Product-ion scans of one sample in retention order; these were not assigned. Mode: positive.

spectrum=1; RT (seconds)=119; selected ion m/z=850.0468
153.988 (2%) / 238.956 (2%) /
245.938 (4%) / 247.934 (3%) /
249.899 (3%) / 299.930 (2%) /
317.936 (2%) / 379.952 (2%) /
675.974 (6%) / 808.001 (100%) /
809.004 (23%) / 850.047 (13%)

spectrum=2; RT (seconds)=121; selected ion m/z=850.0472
171.001 (4%) / 175.983 (4%) /
185.948 (4%) / 227.930 (6%) /
228.909 (3%) / 230.926 (3%) /
243.942 (6%) / 245.937 (12%) /
246.916 (3%) / 247.929 (3%) /
339.935 (4%) / 359.952 (3%) /
379.962 (3%) / 397.812 (3%) /
431.939 (4%) / 503.960 (4%) /
543.961 (5%) / 552.018 (3%) /
563.970 (5%) / 655.975 (3%) /
675.991 (22%) / 676.992 (4%) /
693.986 (3%) / 746.936 (3%) /
804.281 (4%) / 807.998 (100%) /
808.997 (16%) / 809.986 (8%)

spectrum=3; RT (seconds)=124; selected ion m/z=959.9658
129.050 (10%) / 195.095 (9%) /
227.025 (8%) / 234.920 (13%) /
258.963 (11%) / 266.930 (11%) /
272.937 (10%) / 323.953 (8%) /
351.923 (13%) / 468.799 (12%) /
479.674 (18%) / 485.932 (13%) /
502.939 (10%) / 514.821 (9%) /
519.621 (14%) / 595.854 (11%) /
604.090 (12%) / 618.932 (9%) /
622.033 (9%) / 671.948 (8%) /
717.982 (10%) / 790.745 (9%) /
791.000 (11%) / 826.001 (13%) /
941.988 (8%) / 957.909 (9%) /
958.003 (100%) / 959.956 (8%)

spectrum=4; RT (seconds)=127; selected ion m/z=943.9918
115.037 (8%) / 280.221 (14%) /
287.972 (12%) / 321.757 (7%) /
328.964 (11%) / 404.931 (9%) /
423.209 (11%) / 541.787 (5%) /
545.959 (7%) / 567.972 (9%) /
625.634 (9%) / 664.797 (11%) /
678.772 (12%) / 731.402 (7%) /
798.037 (12%) / 803.017 (7%) /
838.393 (10%) / 906.637 (11%) /
924.227 (5%) / 930.785 (9%) /
943.990 (100%)

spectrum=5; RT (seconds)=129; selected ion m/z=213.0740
84.962 (8%) / 89.060 (20%) /
129.053 (8%) / 133.085 (11%) /
134.972 (6%) / 136.918 (9%) /
143.999 (16%) / 151.000 (8%) /
162.005 (20%) / 167.014 (10%) /
170.909 (9%) / 172.954 (6%) /
195.124 (56%) / 196.938 (8%) /
213.073 (100%)

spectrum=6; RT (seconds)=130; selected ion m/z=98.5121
86.005 (6%) / 87.004 (53%) /
87.115 (9%) / 88.023 (18%) /
90.945 (10%) / 92.950 (7%) /
95.012 (3%) / 96.010 (100%)

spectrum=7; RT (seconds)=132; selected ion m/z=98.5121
86.009 (16%) / 87.002 (49%) /
90.946 (10%) / 96.010 (100%)

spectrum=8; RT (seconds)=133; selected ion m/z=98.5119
86.004 (10%) / 87.004 (73%) /
88.027 (34%) / 94.073 (3%) /
96.010 (100%)

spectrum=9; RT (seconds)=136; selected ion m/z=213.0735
84.960 (40%) / 89.061 (13%) /
90.066 (8%) / 96.093 (14%) /
107.070 (24%) / 109.025 (17%) /
116.964 (17%) / 125.985 (17%) /
133.084 (12%) / 149.942 (11%) /
155.979 (11%) / 160.947 (7%) /
179.145 (14%) / 184.967 (12%) /
190.105 (17%) / 195.124 (54%) /
213.071 (100%)

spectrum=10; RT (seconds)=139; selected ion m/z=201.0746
85.070 (12%) / 87.031 (8%) /
89.942 (11%) / 93.068 (9%) /
106.980 (10%) / 114.969 (30%) /
123.116 (6%) / 128.952 (15%) /
134.989 (8%) / 135.944 (12%) /
137.966 (6%) / 146.960 (12%) /
153.955 (17%) / 156.982 (13%) /
176.972 (37%) / 177.958 (6%) /
178.968 (7%) / 183.921 (11%) /
194.998 (21%) / 201.073 (100%)

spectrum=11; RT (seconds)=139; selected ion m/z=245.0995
98.104 (5%) / 129.054 (9%) /
163.144 (7%) / 169.013 (9%) /
177.010 (7%) / 188.927 (5%) /
190.038 (8%) / 226.182 (12%) /
245.097 (100%)

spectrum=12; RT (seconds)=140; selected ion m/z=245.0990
95.029 (5%) / 161.049 (2%) /
163.037 (5%) / 174.979 (6%) /
186.093 (5%) / 204.040 (6%) /
206.933 (3%) / 223.048 (5%) /
245.100 (100%)

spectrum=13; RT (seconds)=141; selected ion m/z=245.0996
117.973 (5%) / 169.132 (9%) /
197.036 (9%) / 241.777 (11%) /
245.099 (100%)

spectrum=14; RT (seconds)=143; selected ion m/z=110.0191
84.118 (5%) / 86.981 (10%) /
87.004 (86%) / 90.944 (6%) /
96.009 (100%) / 97.009 (16%) /
99.014 (8%) / 104.019 (10%)

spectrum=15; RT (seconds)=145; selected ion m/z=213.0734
89.060 (22%) / 133.081 (42%) /
141.002 (25%) / 149.946 (24%) /
161.952 (19%) / 162.005 (49%) /
167.026 (25%) / 182.044 (17%) /
188.104 (35%) / 192.075 (26%) /
192.994 (10%) / 195.124 (38%) /
206.992 (17%) / 213.074 (100%)

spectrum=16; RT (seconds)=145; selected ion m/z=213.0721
84.962 (11%) / 99.042 (9%) /
125.989 (13%) / 139.113 (12%) /
142.985 (17%) / 143.995 (20%) /
147.947 (9%) / 162.002 (8%) /
172.902 (6%) / 185.033 (14%) /
195.122 (77%) / 198.117 (12%) /
213.073 (100%)

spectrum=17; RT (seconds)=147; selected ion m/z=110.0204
86.007 (14%) / 87.004 (100%) /
88.080 (11%) / 90.950 (7%) /
96.010 (72%) / 97.001 (11%) /
104.966 (13%) / 105.016 (14%) /
106.019 (9%) / 106.963 (9%) /
107.012 (12%)

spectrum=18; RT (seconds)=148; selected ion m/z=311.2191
117.086 (6%) / 119.070 (10%) /
121.968 (8%) / 170.109 (8%) /
176.874 (5%) / 187.094 (8%) /
229.930 (7%) / 244.883 (8%) /
252.156 (4%) / 255.064 (8%) /
258.859 (8%) / 259.080 (5%) /
260.098 (13%) / 282.979 (9%) /
285.044 (12%) / 286.914 (4%) /
289.042 (13%) / 291.713 (8%) /
293.887 (5%) / 309.206 (13%) /
311.220 (100%)

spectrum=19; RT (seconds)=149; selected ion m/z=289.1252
81.069 (9%) / 82.942 (10%) /
114.967 (10%) / 149.022 (10%) /
163.004 (8%) / 164.988 (11%) /
168.139 (8%) / 183.202 (10%) /
184.996 (5%) / 198.969 (11%) /
199.001 (7%) / 224.912 (10%) /
226.179 (10%) / 227.198 (29%) /
228.142 (10%) / 228.209 (16%) /
247.226 (12%) / 283.910 (10%) /
287.108 (26%) / 287.140 (16%) /
289.127 (100%)

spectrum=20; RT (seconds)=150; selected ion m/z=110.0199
78.003 (7%) / 87.005 (88%) /
90.946 (4%) / 96.009 (100%) /
97.011 (24%) / 99.012 (18%) /
105.013 (28%) / 106.016 (7%) /
110.021 (6%)

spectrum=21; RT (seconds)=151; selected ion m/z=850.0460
113.947 (2%) / 173.983 (2%) /
210.916 (4%) / 212.912 (7%) /
245.934 (11%) / 246.891 (3%) /
246.919 (5%) / 247.004 (4%) /
247.930 (4%) / 248.916 (4%) /
250.909 (2%) / 268.945 (3%) /
289.138 (2%) / 300.925 (3%) /
317.937 (2%) / 324.934 (2%) /
339.929 (3%) / 360.931 (2%) /
431.951 (4%) / 451.772 (3%) /
471.959 (3%) / 563.962 (4%) /
655.966 (2%) / 675.978 (10%) /
694.988 (4%) / 808.002 (100%) /
809.002 (13%) / 850.054 (11%)

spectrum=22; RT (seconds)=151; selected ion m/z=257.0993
83.049 (8%) / 87.045 (5%) /
95.087 (10%) / 102.091 (23%) /
111.078 (11%) / 119.061 (11%) /
163.075 (8%) / 167.086 (17%) /
177.116 (7%) / 202.996 (7%) /
214.039 (8%) / 217.928 (7%) /
222.080 (12%) / 223.169 (7%) /
229.049 (6%) / 239.144 (31%) /
240.145 (23%) / 257.102 (100%)

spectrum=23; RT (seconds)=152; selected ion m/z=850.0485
173.992 (2%) / 212.920 (4%) /
227.926 (2%) / 245.935 (9%) /
246.922 (3%) / 250.919 (2%) /
299.926 (2%) / 319.930 (4%) /
471.955 (2%) / 543.963 (2%) /
571.784 (2%) / 655.987 (3%) /
675.982 (6%) / 695.976 (2%) /
807.999 (100%) / 808.930 (2%) /
808.999 (18%) / 810.013 (3%) /
850.058 (11%)

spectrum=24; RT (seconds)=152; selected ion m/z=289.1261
85.101 (9%) / 107.068 (12%) /
111.048 (16%) / 167.105 (12%) /
171.012 (9%) / 183.170 (7%) /
202.096 (9%) / 215.025 (13%) /
216.030 (10%) / 227.206 (5%) /
228.206 (10%) / 232.932 (9%) /
247.096 (19%) / 250.837 (10%) /
267.829 (14%) / 281.915 (13%) /
287.109 (31%) / 289.123 (100%)

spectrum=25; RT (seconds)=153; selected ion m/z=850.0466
139.075 (2%) / 185.947 (4%) /
227.926 (2%) / 243.941 (3%) /
244.925 (3%) / 245.939 (5%) /
246.918 (4%) / 247.931 (4%) /
248.911 (5%) / 249.902 (3%) /
254.965 (4%) / 266.924 (3%) /
299.926 (7%) / 315.948 (3%) /
319.932 (4%) / 337.943 (3%) /
408.989 (3%) / 523.951 (3%) /
543.969 (2%) / 583.981 (4%) /
656.995 (3%) / 675.986 (10%) /
757.212 (3%) / 769.845 (3%) /
807.997 (100%) / 809.003 (23%) /
810.019 (3%) / 850.051 (9%)

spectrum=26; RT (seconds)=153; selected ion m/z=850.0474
185.952 (5%) / 212.972 (3%) /
245.933 (8%) / 246.914 (5%) /
247.933 (5%) / 249.905 (3%) /
254.969 (8%) / 269.945 (3%) /
299.931 (3%) / 315.937 (3%) /
319.926 (5%) / 339.929 (2%) /
348.972 (3%) / 391.180 (2%) /
438.704 (3%) / 487.363 (3%) /
546.960 (2%) / 563.970 (11%) /
655.986 (4%) / 675.976 (9%) /
676.995 (3%) / 693.992 (2%) /
695.004 (4%) / 695.989 (8%) /
808.004 (100%) / 809.012 (18%) /
810.019 (7%) / 850.051 (9%)

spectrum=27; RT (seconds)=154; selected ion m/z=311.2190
91.052 (18%) / 93.067 (6%) /
94.868 (10%) / 184.082 (14%) /
185.033 (12%) / 196.963 (13%) /
241.910 (16%) / 250.113 (9%) /
277.119 (10%) / 311.218 (100%)

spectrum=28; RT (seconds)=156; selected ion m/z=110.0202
86.005 (17%) / 87.003 (86%) /
90.945 (7%) / 95.004 (11%) /
96.010 (100%) / 97.026 (14%) /
105.016 (22%)

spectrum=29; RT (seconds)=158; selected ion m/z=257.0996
89.058 (12%) / 90.052 (14%) /
102.969 (14%) / 130.996 (11%) /
138.067 (12%) / 140.083 (15%) /
145.006 (12%) / 147.043 (15%) /
157.044 (5%) / 159.076 (21%) /
163.145 (9%) / 172.052 (9%) /
177.166 (14%) / 179.104 (7%) /
190.125 (18%) / 219.880 (9%) /
239.146 (25%) / 239.168 (16%) /
255.230 (9%) / 257.101 (100%)

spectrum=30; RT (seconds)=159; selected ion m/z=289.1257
85.102 (8%) / 95.086 (9%) /
123.115 (10%) / 183.173 (14%) /
185.183 (9%) / 205.878 (11%) /
211.171 (6%) / 213.129 (13%) /
222.935 (8%) / 227.202 (12%) /
228.211 (9%) / 235.126 (8%) /
264.908 (9%) / 287.107 (11%) /
289.129 (100%)

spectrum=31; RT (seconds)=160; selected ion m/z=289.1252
85.064 (8%) / 88.050 (8%) /
124.084 (3%) / 163.031 (5%) /
171.037 (5%) / 212.039 (8%) /
221.055 (7%) / 227.202 (24%) /
287.116 (8%) / 289.125 (100%)

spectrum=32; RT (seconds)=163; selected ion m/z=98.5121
86.005 (8%) / 87.005 (78%) /
95.984 (13%) / 96.010 (100%) /
97.011 (15%)

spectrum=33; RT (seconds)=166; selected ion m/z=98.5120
87.005 (45%) / 96.010 (100%) /
97.010 (14%)

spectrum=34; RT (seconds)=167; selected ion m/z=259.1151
96.088 (7%) / 99.079 (3%) /
102.095 (5%) / 103.072 (4%) /
119.091 (6%) / 151.008 (4%) /
167.020 (4%) / 184.950 (3%) /
206.265 (6%) / 212.238 (3%) /
223.049 (6%) / 230.251 (4%) /
240.236 (4%) / 241.146 (3%) /
255.073 (4%) / 257.101 (3%) /
259.118 (100%)

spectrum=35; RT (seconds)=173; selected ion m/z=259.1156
90.946 (3%) / 191.107 (2%) /
202.965 (2%) / 202.995 (2%) /
203.179 (2%) / 223.043 (4%) /
229.070 (3%) / 241.021 (4%) /
254.961 (3%) / 255.740 (1%) /
259.113 (100%)

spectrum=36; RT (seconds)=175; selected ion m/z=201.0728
87.032 (9%) / 95.090 (10%) /
119.087 (7%) / 128.950 (7%) /
135.920 (5%) / 137.133 (10%) /
155.969 (6%) / 155.985 (15%) /
158.958 (15%) / 175.117 (3%) /
176.979 (9%) / 178.953 (9%) /
179.959 (8%) / 190.065 (8%) /
194.990 (8%) / 201.073 (100%)

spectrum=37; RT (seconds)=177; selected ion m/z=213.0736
84.963 (9%) / 88.952 (18%) /
89.054 (21%) / 90.063 (8%) /
102.969 (11%) / 121.104 (10%) /
126.093 (11%) / 126.921 (11%) /
162.008 (11%) / 179.085 (9%) /
179.117 (6%) / 183.978 (10%) /
195.119 (31%) / 213.074 (100%)

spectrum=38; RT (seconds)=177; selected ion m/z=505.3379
121.029 (3%) / 197.054 (3%) /
226.850 (3%) / 227.126 (4%) /
241.109 (3%) / 317.911 (2%) /
321.189 (3%) / 390.022 (3%) /
403.102 (2%) / 409.119 (3%) /
414.998 (3%) / 438.167 (4%) /
470.280 (4%) / 490.738 (3%) /
503.252 (1%) / 503.318 (11%) /
505.335 (100%)

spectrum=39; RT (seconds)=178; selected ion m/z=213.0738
84.959 (11%) / 85.104 (10%) /
89.054 (7%) / 107.071 (9%) /
122.961 (9%) / 133.084 (20%) /
147.940 (10%) / 149.941 (8%) /
167.959 (14%) / 190.990 (7%) /
195.118 (36%) / 203.937 (6%) /
213.071 (100%)

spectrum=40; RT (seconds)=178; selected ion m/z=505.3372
87.044 (3%) / 96.914 (2%) /
136.011 (4%) / 180.108 (3%) /
189.016 (2%) / 189.068 (3%) /
208.941 (2%) / 225.115 (3%) /
226.122 (2%) / 228.884 (3%) /
240.080 (1%) / 286.995 (3%) /
292.902 (3%) / 301.215 (4%) /
326.993 (3%) / 413.268 (3%) /
415.932 (1%) / 437.218 (2%) /
447.295 (2%) / 465.247 (2%) /
485.150 (2%) / 501.556 (2%) /
503.147 (1%) / 503.195 (3%) /
503.317 (15%) / 503.774 (3%) /
505.336 (100%)

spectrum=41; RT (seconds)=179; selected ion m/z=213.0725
81.070 (12%) / 89.059 (40%) /
101.059 (9%) / 102.969 (12%) /
103.974 (17%) / 118.918 (11%) /
127.035 (15%) / 133.084 (15%) /
143.997 (20%) / 149.941 (35%) /
162.011 (19%) / 177.112 (6%) /
179.145 (10%) / 185.129 (18%) /
193.973 (12%) / 195.121 (42%) /
196.123 (28%) / 208.044 (18%) /
213.073 (100%)

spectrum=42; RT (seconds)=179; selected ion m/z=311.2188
82.946 (11%) / 89.057 (14%) /
90.981 (19%) / 95.084 (11%) /
98.023 (19%) / 98.074 (5%) /
105.070 (14%) / 109.100 (11%) /
205.022 (20%) / 209.148 (11%) /
224.155 (21%) / 231.089 (10%) /
239.149 (10%) / 267.048 (8%) /
279.229 (8%) / 291.161 (7%) /
309.129 (30%) / 309.175 (16%) /
309.193 (17%) / 311.221 (100%)

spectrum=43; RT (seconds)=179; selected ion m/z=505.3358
119.000 (7%) / 149.020 (10%) /
167.147 (10%) / 185.989 (5%) /
222.144 (5%) / 246.907 (5%) /
255.757 (6%) / 277.039 (8%) /
292.870 (4%) / 302.044 (5%) /
312.305 (7%) / 338.841 (6%) /
347.214 (7%) / 353.127 (8%) /
363.026 (7%) / 372.979 (6%) /
379.183 (6%) / 411.058 (3%) /
419.067 (6%) / 447.291 (5%) /
459.326 (9%) / 461.295 (4%) /
461.902 (6%) / 465.773 (2%) /
480.982 (8%) / 484.828 (3%) /
503.318 (37%) / 505.339 (100%)

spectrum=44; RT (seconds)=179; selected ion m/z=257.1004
74.930 (30%) / 85.102 (30%) /
89.060 (39%) / 133.083 (44%) /
141.129 (70%) / 167.141 (34%) /
186.928 (29%) / 193.136 (57%) /
202.957 (38%) / 203.937 (49%) /
237.219 (39%) / 239.152 (24%) /
257.101 (100%)

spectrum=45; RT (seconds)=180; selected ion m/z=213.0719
89.062 (36%) / 140.903 (13%) /
149.102 (11%) / 149.935 (13%) /
167.143 (12%) / 177.114 (20%) /
190.970 (9%) / 195.096 (11%) /
195.120 (9%) / 196.124 (8%) /
213.073 (100%)

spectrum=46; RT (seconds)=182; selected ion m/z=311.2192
101.109 (7%) / 109.102 (10%) /
117.018 (8%) / 123.118 (5%) /
134.088 (6%) / 149.138 (9%) /
169.869 (8%) / 172.138 (8%) /
217.161 (13%) / 248.999 (4%) /
259.842 (4%) / 278.094 (7%) /
291.233 (8%) / 294.282 (6%) /
309.135 (8%) / 309.205 (13%) /
311.219 (100%)

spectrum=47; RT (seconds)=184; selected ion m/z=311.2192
84.081 (15%) / 98.068 (9%) /
121.086 (5%) / 141.089 (7%) /
161.134 (6%) / 181.082 (8%) /
189.117 (9%) / 233.133 (9%) /
238.113 (11%) / 251.077 (6%) /
252.041 (10%) / 264.896 (6%) /
274.883 (4%) / 289.131 (6%) /
290.044 (6%) / 295.046 (10%) /
300.689 (12%) / 306.002 (8%) /
309.095 (5%) / 309.130 (8%) /
309.215 (6%) / 311.220 (100%)

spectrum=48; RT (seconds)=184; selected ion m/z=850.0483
173.076 (2%) / 175.988 (3%) /
201.956 (2%) / 210.917 (4%) /
212.920 (2%) / 229.912 (2%) /
230.956 (2%) / 234.950 (3%) /
241.946 (2%) / 245.934 (13%) /
246.924 (4%) / 248.915 (9%) /
254.969 (4%) / 271.939 (2%) /
297.938 (2%) / 317.939 (4%) /
318.284 (4%) / 319.932 (9%) /
320.915 (2%) / 338.926 (2%) /
543.962 (6%) / 675.986 (10%) /
693.983 (3%) / 695.986 (3%) /
808.002 (100%) / 809.006 (17%) /
810.031 (3%) / 850.045 (14%)

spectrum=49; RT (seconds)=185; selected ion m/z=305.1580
114.927 (16%) / 124.073 (12%) /
140.080 (14%) / 160.087 (12%) /
202.078 (20%) / 216.058 (9%) /
221.158 (9%) / 223.130 (9%) /
225.176 (4%) / 227.201 (8%) /
228.868 (12%) / 231.980 (7%) /
244.132 (17%) / 244.156 (8%) /
251.200 (12%) / 258.097 (5%) /
260.890 (13%) / 263.091 (10%) /
273.095 (14%) / 281.031 (9%) /
303.143 (86%) / 305.156 (100%)

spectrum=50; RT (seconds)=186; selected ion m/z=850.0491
173.994 (3%) / 175.986 (4%) /
182.969 (4%) / 183.952 (5%) /
210.927 (3%) / 215.971 (3%) /
230.921 (3%) / 232.925 (4%) /
243.950 (6%) / 245.938 (13%) /
246.923 (7%) / 248.917 (3%) /
254.971 (3%) / 261.131 (3%) /
308.937 (3%) / 317.934 (3%) /
319.931 (4%) / 357.947 (3%) /
563.965 (5%) / 583.961 (5%) /
655.964 (4%) / 675.959 (4%) /
693.984 (5%) / 736.594 (3%) /
745.034 (3%) / 807.999 (100%) /
809.003 (14%) / 850.048 (17%)

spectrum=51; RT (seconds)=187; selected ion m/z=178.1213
88.052 (10%) / 116.984 (9%) /
119.047 (11%) / 151.146 (10%) /
165.114 (8%) / 178.121 (100%)

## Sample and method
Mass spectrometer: maXis
Run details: run type: blank; method: RP C18 LC-MS/MS positive, maXis qTOF
Data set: AMG 500 antibiotics 09222016
Tags: Fecal, American Gut, antibiotic
Accession: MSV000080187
